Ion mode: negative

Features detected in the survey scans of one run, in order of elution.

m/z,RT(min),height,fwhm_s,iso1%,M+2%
375.900,18.41,5.2e4,10,-,-
648.121,18.41,2.6e5,4,-,-
228.840,18.41,2.6e5,11,-,-
352.863,18.41,2.1e5,25,-,-
813.741,18.41,1.8e5,7,-,-
188.871,18.41,1.6e5,15,-,-
122.931,18.41,1.6e5,15,-,-
294.770,18.41,1.6e5,9,-,-
73.978,18.41,1.6e5,7,-,-
440.830,18.41,1.5e5,26,-,-
76.200,18.41,1.5e5,7,-,-
363.887,18.41,1.5e5,17,-,-
400.656,18.41,1.4e5,10,-,-
334.734,18.41,1.3e5,12,-,-
163.994,18.41,1.2e5,15,-,-
439.864,18.41,1.0e5,4,-,-
87.974,18.41,9.6e4,7,-,-
284.959,18.41,9.5e4,25,-,-
266.929,18.41,9.3e4,16,-,-
83.726,18.41,9.1e4,29,-,-
483.875,18.41,8.1e4,6,-,-
333.899,18.41,7.5e4,4,-,-
456.896,18.41,7.2e4,6,-,-
166.901,18.41,7.1e4,10,-,-
428.882,18.41,6.3e4,9,-,-
268.808,18.41,5.5e4,3,-,-
612.396,18.41,4.9e4,4,-,-
269.040,18.41,4.2e4,4,-,-
246.898,18.43,2.9e5,26,-,-
620.816,18.43,1.9e5,20,-,-
392.856,18.43,1.3e5,28,-,-
655.292,18.43,1.1e5,12,58,-
387.879,18.43,6.6e4,7,-,-
506.872,18.43,6.5e4,7,-,-
228.923,18.44,4.2e5,9,-,-
188.933,18.44,3.1e5,6,-,-
335.399,18.44,2.0e5,12,-,-
70.313,18.44,1.8e5,9,-,-
311.939,18.44,1.0e5,19,-,-
547.326,18.44,9.3e4,19,-,-
93.861,18.44,8.3e4,7,-,-
498.819,18.44,8.2e4,7,-,-
116.963,18.44,7.8e4,6,-,-
272.947,18.44,6.5e4,6,-,-
228.944,18.46,4.3e5,9,-,-
180.927,18.46,3.5e5,34,-,-
898.212,18.46,3.4e5,17,-,-
966.020,18.46,3.4e5,6,-,-
362.892,18.46,3.3e5,25,-,-
548.829,18.46,3.2e5,19,-,-
163.015,18.46,3.0e5,7,-,-
661.451,18.46,2.1e5,6,-,-
123.004,18.46,2.0e5,15,-,-
147.963,18.46,1.7e5,41,-,-
440.893,18.46,1.6e5,23,-,-
951.696,18.46,1.5e5,9,-,-
82.087,18.46,1.5e5,16,-,-
85.752,18.46,1.4e5,13,-,-
420.865,18.46,1.4e5,6,-,-
355.902,18.46,1.4e5,12,-,-
706.785,18.46,1.3e5,6,-,-
646.791,18.46,1.3e5,13,-,-
191.951,18.46,1.1e5,12,-,-
527.831,18.46,1.0e5,20,-,-
101.013,18.46,8.8e4,42,-,-
699.778,18.46,7.9e4,3,-,-
336.891,18.46,7.9e4,3,-,-
394.853,18.46,7.4e4,22,-,-
354.860,18.46,7.0e4,10,-,-
378.913,18.46,6.8e4,3,-,-
540.821,18.46,6.6e4,6,-,-
294.936,18.46,6.2e4,4,-,-
694.805,18.46,5.2e4,10,-,-
348.057,18.46,4.4e4,4,-,-
400.842,18.48,4.1e5,24,-,-
294.887,18.48,3.9e5,28,-,-
400.847,18.48,3.4e5,22,-,-
580.314,18.48,3.2e5,18,-,-
229.024,18.48,2.8e5,10,-,-
402.885,18.48,2.6e5,20,-,-
683.779,18.48,1.9e5,22,-,-
440.836,18.48,9.8e4,28,-,-
931.698,18.48,5.3e5,22,51,-
203.987,18.48,3.8e5,31,-,-
732.430,18.48,3.2e5,9,-,-
79.865,18.48,3.1e5,10,-,-
334.881,18.48,3.1e5,27,-,-
767.753,18.48,3.1e5,12,-,-
759.767,18.48,2.7e5,28,-,-
227.948,18.48,2.5e5,28,-,-
931.196,18.48,2.3e5,17,-,-
134.973,18.48,2.1e5,32,-,-
754.757,18.48,2.1e5,7,-,-
228.916,18.48,2.0e5,4,-,-
865.731,18.48,1.8e5,13,-,-
103.414,18.48,1.8e5,12,-,-
860.388,18.48,1.8e5,17,-,-
697.109,18.48,1.7e5,5,-,-
400.834,18.48,1.7e5,23,-,-
909.716,18.48,1.5e5,22,-,-
790.078,18.48,1.5e5,12,-,-
271.946,18.48,1.4e5,27,-,-
505.849,18.48,1.2e5,20,-,-
612.749,18.48,1.0e5,10,-,-
586.820,18.48,9.5e4,17,-,-
574.822,18.48,8.7e4,22,-,-
72.535,18.48,8.5e4,15,-,-
481.888,18.48,7.3e4,17,-,-
696.776,18.51,4.4e5,19,-,-
845.232,18.51,4.2e5,19,64,-
878.216,18.51,3.7e5,17,-,-
692.787,18.51,2.6e5,24,-,-
944.029,18.51,2.3e5,16,-,-
866.725,18.51,2.3e5,13,-,-
156.955,18.51,1.9e5,12,-,-
70.313,18.51,1.7e5,10,-,-
225.969,18.51,1.5e5,4,-,-
271.938,18.51,9.9e4,15,-,-
561.321,18.51,9.1e4,7,-,-
641.780,18.51,7.6e4,6,-,-
571.823,18.51,7.1e4,13,-,-
509.842,18.53,6.0e4,17,-,-
91.640,18.53,4.2e5,23,-,-
124.972,18.53,3.6e5,32,-,-
185.977,18.53,3.4e5,29,-,-
580.815,18.53,2.3e5,20,-,-
838.399,18.53,2.3e5,19,-,-
388.888,18.53,2.0e5,6,-,-
951.196,18.53,2.0e5,15,-,-
768.088,18.53,1.8e5,12,-,-
825.398,18.53,1.7e5,15,-,-
600.818,18.53,1.6e5,15,-,-
400.661,18.53,1.4e5,6,-,-
350.931,18.53,1.2e5,11,-,-
440.619,18.53,7.0e4,7,-,-
412.887,18.53,6.3e4,10,-,-
322.889,18.53,5.7e4,10,-,-
295.406,18.55,5.0e5,25,-,-
309.951,18.55,3.5e5,26,-,-
465.856,18.55,2.8e5,20,-,-
590.817,18.55,1.7e5,23,-,-
527.331,18.55,1.5e5,17,-,-
401.084,18.55,1.4e5,6,-,-
628.832,18.55,8.9e4,22,-,-
478.858,18.55,7.7e4,15,-,-
187.956,18.56,5.4e5,31,-,-
825.232,18.56,5.3e5,22,-,-
772.251,18.56,5.2e5,23,-,-
408.884,18.56,4.9e5,7,-,-
190.955,18.56,4.6e5,32,-,-
739.763,18.56,4.2e5,22,-,-
760.760,18.56,4.0e5,15,-,-
803.075,18.56,3.2e5,15,-,-
789.745,18.56,3.1e5,12,-,-
315.402,18.56,2.7e5,9,-,-
719.099,18.56,2.6e5,19,-,-
754.423,18.56,2.5e5,19,-,-
454.352,18.56,2.5e5,15,58,-
707.774,18.56,2.5e5,12,-,-
984.181,18.56,2.4e5,17,-,-
979.349,18.56,2.3e5,16,-,-
468.856,18.56,2.2e5,23,-,-
378.887,18.56,2.0e5,8,-,-
706.784,18.56,1.9e5,6,-,-
188.928,18.56,1.5e5,28,-,-
375.924,18.56,1.3e5,10,-,-
82.087,18.56,1.3e5,12,-,-
91.638,18.56,1.3e5,22,-,-
73.728,18.56,1.1e5,28,-,-
100.219,18.56,1.1e5,25,-,-
81.991,18.56,1.1e5,7,-,-
87.974,18.56,1.0e5,7,-,-
140.934,18.56,1.0e5,6,-,-
182.989,18.56,9.6e4,6,-,-
614.305,18.56,9.3e4,17,-,-
93.861,18.56,9.0e4,12,-,-
674.302,18.56,7.3e4,4,-,-
441.109,18.56,6.3e4,7,-,-
387.879,18.56,5.7e4,4,-,-
697.443,18.58,1.1e5,16,-,-
825.065,18.58,3.9e5,15,-,-
296.920,18.58,3.8e5,26,-,-
673.800,18.58,3.3e5,7,-,-
270.930,18.58,2.6e5,16,-,-
895.709,18.58,2.3e5,9,-,-
334.914,18.58,2.0e5,4,-,-
817.404,18.58,2.0e5,6,-,-
76.200,18.58,2.0e5,13,-,-
601.807,18.58,1.7e5,10,-,-
191.951,18.58,1.6e5,15,-,-
139.000,18.58,1.5e5,9,-,-
860.721,18.58,1.5e5,10,-,-
248.896,18.58,1.4e5,12,-,-
469.851,18.58,1.1e5,12,-,-
354.860,18.58,6.9e4,6,-,-
694.805,18.58,6.9e4,10,-,-
354.893,18.58,6.5e4,7,-,-
400.826,18.58,6.3e4,10,-,-
439.864,18.58,6.1e4,5,-,-
401.094,18.58,5.7e4,9,-,-
390.924,18.58,5.4e4,6,-,-
522.864,18.60,4.4e5,23,-,-
256.927,18.60,4.4e5,22,-,-
334.876,18.60,3.8e5,28,-,-
343.898,18.60,3.3e5,26,-,-
228.841,18.60,2.7e5,17,-,-
400.891,18.60,2.1e5,24,-,-
567.832,18.60,1.7e5,22,-,-
294.771,18.60,1.5e5,16,-,-
334.736,18.60,1.4e5,18,-,-
400.656,18.60,1.4e5,12,-,-
489.854,18.60,1.1e5,16,-,-
612.852,18.60,7.7e4,25,-,-
655.793,18.60,7.4e4,7,-,-
456.896,18.60,5.2e4,18,-,-
895.375,18.61,4.8e5,20,-,-
878.716,18.61,3.0e5,10,-,-
162.905,18.61,3.0e5,25,-,-
588.837,18.61,2.9e5,22,-,-
294.882,18.61,1.9e5,15,-,-
163.017,18.61,1.7e5,6,-,-
449.862,18.61,1.6e5,6,-,-
102.990,18.61,1.4e5,38,-,-
146.987,18.61,1.2e5,20,-,-
288.888,18.61,1.1e5,20,-,-
94.993,18.61,8.1e4,10,-,-
383.890,18.61,8.1e4,23,-,-
165.974,18.63,2.8e5,20,-,-
237.933,18.63,2.6e5,23,-,-
150.963,18.63,2.1e5,32,-,-
100.002,18.63,1.8e5,28,-,-
684.113,18.63,1.7e5,11,-,-
82.973,18.63,1.7e5,22,-,-
356.905,18.63,1.5e5,11,-,-
334.924,18.63,9.6e4,6,-,-
96.978,18.63,8.0e4,12,-,-
103.028,18.63,7.9e4,6,-,-
83.014,18.63,7.2e4,9,-,-
228.923,18.65,4.0e5,4,-,-
866.724,18.65,1.8e5,7,-,-
73.978,18.65,1.5e5,6,-,-
295.035,18.65,1.5e5,7,-,-
896.042,18.65,1.3e5,13,-,-
248.974,18.65,8.2e4,5,-,-
485.855,18.65,7.4e4,6,-,-
387.879,18.65,6.2e4,6,-,-
434.857,18.65,4.8e4,7,-,-
368.067,18.65,4.5e4,9,-,-
312.940,18.65,4.4e4,9,-,-
162.954,18.68,4.3e5,10,-,-
162.968,18.68,3.7e5,13,-,-
168.962,18.68,2.6e5,35,-,-
229.022,18.68,2.5e5,6,-,-
244.964,18.68,1.8e5,6,-,-
257.922,18.68,1.7e5,20,-,-
189.007,18.68,1.6e5,15,-,-
334.914,18.68,1.6e5,12,-,-
123.004,18.68,1.6e5,22,-,-
228.948,18.68,1.4e5,9,-,-
139.002,18.68,1.1e5,15,-,-
182.989,18.68,8.3e4,13,-,-
154.948,18.68,8.0e4,15,-,-
228.951,18.68,7.7e4,6,-,-
483.875,18.68,7.5e4,16,-,-
145.980,18.68,7.0e4,7,-,-
72.535,18.68,6.7e4,9,-,-
478.858,18.68,6.6e4,13,-,-
355.873,18.68,6.3e4,4,-,-
335.055,18.70,1.0e5,8,-,-
401.076,18.70,9.2e4,15,-,-
687.283,18.70,5.1e4,7,-,-
440.616,18.70,4.9e4,6,-,-
354.860,18.70,4.3e4,6,-,-
498.820,18.70,4.2e4,6,-,-
336.891,18.72,6.1e4,12,-,-
162.905,18.73,2.4e5,10,-,-
93.035,18.73,8.4e4,6,-,-
228.957,18.73,5.6e4,6,-,-
166.900,18.73,5.3e4,9,-,-
367.907,18.73,5.0e4,4,-,-
322.889,18.73,4.9e4,7,-,-
228.923,18.75,2.8e5,7,-,-
944.027,18.75,1.8e5,6,-,-
860.387,18.75,1.1e5,7,-,-
306.922,18.75,9.9e4,11,-,-
438.867,18.75,5.9e4,16,-,-
84.991,18.75,5.6e4,12,-,-
419.867,18.75,5.1e4,6,-,-
694.765,18.75,3.9e4,4,-,-
122.972,18.78,2.7e5,10,-,-
364.881,18.78,7.6e4,6,-,-
105.936,18.78,6.6e4,13,-,-
600.818,18.78,5.0e4,6,-,-
113.036,18.80,9.3e4,73,-,-
228.835,18.80,4.1e4,3,-,-
767.754,18.82,8.3e4,7,-,-
232.925,18.84,6.6e4,8,-,-
331.001,18.85,7.9e4,3,-,-
162.955,18.87,1.9e5,9,-,-
162.968,18.87,1.9e5,6,-,-
122.972,18.87,1.4e5,9,-,-
266.929,18.87,1.0e5,31,-,-
229.026,18.87,1.0e5,3,-,-
860.722,18.87,6.4e4,7,-,-
246.930,18.87,5.1e4,12,-,-
100.960,18.87,5.1e4,6,-,-
779.736,18.90,1.2e5,9,-,-
885.700,18.90,8.5e4,7,-,-
724.088,18.90,5.8e4,7,-,-
693.767,18.92,1.7e5,8,21,-
830.055,18.92,1.0e5,6,-,-
832.716,18.92,9.0e4,9,-,-
200.958,18.92,9.0e4,21,-,-
878.709,18.92,6.8e4,7,-,-
118.927,18.92,6.7e4,18,-,-
905.697,18.92,6.4e4,6,-,-
843.388,18.92,6.2e4,6,-,-
958.682,18.92,5.8e4,6,-,-
900.698,18.92,4.3e4,7,-,-
567.803,18.94,7.4e4,9,-,-
116.960,18.95,4.6e5,6,-,-
355.874,18.95,3.1e5,9,-,-
117.929,18.95,2.6e5,18,-,-
726.752,18.95,1.8e5,7,-,-
620.788,18.95,1.6e5,7,-,-
640.783,18.95,1.6e5,9,20,-
746.748,18.95,1.4e5,9,-,-
312.876,18.95,1.3e5,12,-,-
852.716,18.95,9.4e4,7,34,-
799.732,18.95,9.4e4,9,-,-
794.734,18.95,7.2e4,6,-,-
938.681,18.95,6.4e4,6,-,-
100.989,18.95,5.3e4,7,-,-
461.838,18.95,5.2e4,9,-,-
138.911,18.95,4.6e4,20,-,-
800.059,18.95,4.1e4,8,-,-
408.856,18.97,3.6e5,9,11,-
375.870,18.97,2.0e5,9,14,-
673.771,18.97,1.8e5,9,29,-
668.766,18.97,4.7e4,9,-,-
456.835,18.97,5.5e5,11,8,7
522.807,18.97,3.5e5,11,6,9
628.774,18.97,2.8e5,8,15,9
734.739,18.97,2.4e5,9,-,-
562.801,18.97,2.1e5,9,-,-
840.708,18.97,2.0e5,9,22,-
946.673,18.97,1.2e5,8,-,-
114.934,18.97,1.1e5,17,-,-
701.754,18.97,9.6e4,8,-,-
195.906,18.97,9.3e4,12,-,-
587.799,18.97,7.0e4,8,-,-
162.906,18.97,6.5e4,8,-,-
500.825,18.97,6.5e4,5,-,-
418.840,18.97,6.4e4,11,-,-
272.883,18.97,6.0e4,9,-,-
122.932,18.97,4.9e4,8,-,-
807.718,18.97,4.4e4,6,-,-
893.686,18.97,4.0e4,6,-,-
95.986,19.00,3.8e5,6,-,-
681.758,19.00,1.1e5,6,21,-
648.770,19.00,9.9e4,6,18,-
787.723,19.00,9.2e4,5,-,-
754.738,19.00,9.1e4,6,-,-
284.899,19.00,7.9e4,11,-,-
245.910,19.00,7.3e4,13,-,-
595.786,19.00,6.3e4,6,-,-
575.790,19.00,4.7e4,6,-,-
326.910,19.00,4.6e4,12,-,-
246.904,19.02,1.7e5,14,-,-
417.846,19.02,4.5e4,12,-,-
139.976,19.02,5.5e5,8,-,-
160.950,19.02,5.1e5,6,-,-
856.681,19.02,1.3e5,6,-,-
750.716,19.02,1.1e5,9,-,-
363.861,19.02,1.0e5,8,-,-
762.725,19.02,9.7e4,6,-,-
689.745,19.02,8.8e4,6,26,-
656.757,19.02,8.7e4,5,-,-
962.647,19.02,8.4e4,6,-,-
383.857,19.02,7.8e4,8,-,-
636.761,19.02,7.3e4,6,38,-
288.896,19.02,7.0e4,5,-,-
352.869,19.02,6.9e4,11,-,-
742.724,19.02,6.7e4,6,-,-
583.777,19.02,6.1e4,3,-,-
697.732,19.02,5.5e4,6,33,-
477.812,19.02,4.5e4,6,-,-
684.742,19.02,4.2e4,8,-,-
578.775,19.04,9.2e4,9,-,-
611.763,19.04,4.9e4,6,24,-
603.773,19.04,4.5e4,8,38,-
644.748,19.05,1.6e5,6,22,11
766.689,19.05,9.0e4,8,-,-
872.655,19.05,7.2e4,8,-,-
311.882,19.05,5.9e4,12,-,-
371.848,19.05,5.5e4,8,-,-
664.744,19.05,4.0e4,5,67,-
472.809,19.07,2.6e5,8,7,17
538.780,19.07,1.7e5,8,-,-
424.830,19.07,1.3e5,7,18,-
